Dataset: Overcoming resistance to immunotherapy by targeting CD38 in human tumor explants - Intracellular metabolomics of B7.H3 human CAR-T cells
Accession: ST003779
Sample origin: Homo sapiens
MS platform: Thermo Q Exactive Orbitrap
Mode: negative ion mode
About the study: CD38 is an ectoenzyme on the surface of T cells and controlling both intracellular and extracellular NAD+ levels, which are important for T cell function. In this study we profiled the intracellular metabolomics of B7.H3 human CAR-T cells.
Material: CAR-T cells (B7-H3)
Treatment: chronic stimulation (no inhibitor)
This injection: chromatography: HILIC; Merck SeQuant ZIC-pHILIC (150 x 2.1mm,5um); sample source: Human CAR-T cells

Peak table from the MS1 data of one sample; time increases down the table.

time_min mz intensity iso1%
7.70 253.001 2.4e5 -
7.70 391.069 2.3e5 -
7.70 277.037 2.3e5 -
7.70 323.042 2.2e5 -
7.70 303.984 2.2e5 -
7.70 304.036 1.8e5 -
7.70 131.015 1.8e5 -
7.70 135.045 1.8e5 -
7.70 125.900 1.6e5 -
7.70 388.051 1.5e5 -
7.70 279.052 1.4e5 -
7.72 278.068 1.1e6 12
7.72 285.973 4.4e5 -
7.72 165.019 4.0e5 -
7.72 277.072 3.0e5 -
7.72 364.947 3.0e5 -
7.72 187.072 2.8e5 -
7.72 382.958 1.7e5 -
7.72 297.009 1.5e5 -
7.72 493.094 1.4e5 -
7.73 215.067 1.1e6 10
7.73 283.057 2.9e5 -
7.73 345.083 2.9e5 -
7.73 404.046 2.2e5 -
7.73 287.969 1.9e5 -
7.73 434.110 1.9e5 -
7.73 474.086 1.8e5 -
7.73 254.034 1.4e5 -
7.75 304.048 1.0e6 -
7.75 206.030 4.8e5 -
7.75 275.088 4.5e5 -
7.75 248.077 4.4e5 -
7.75 303.052 3.0e5 -
7.75 420.144 2.7e5 -
7.75 320.043 1.9e5 -
7.75 158.046 1.9e5 -
7.75 450.089 1.7e5 -
7.75 322.058 1.7e5 -
7.75 400.036 1.6e5 -
7.77 405.078 5.5e5 -
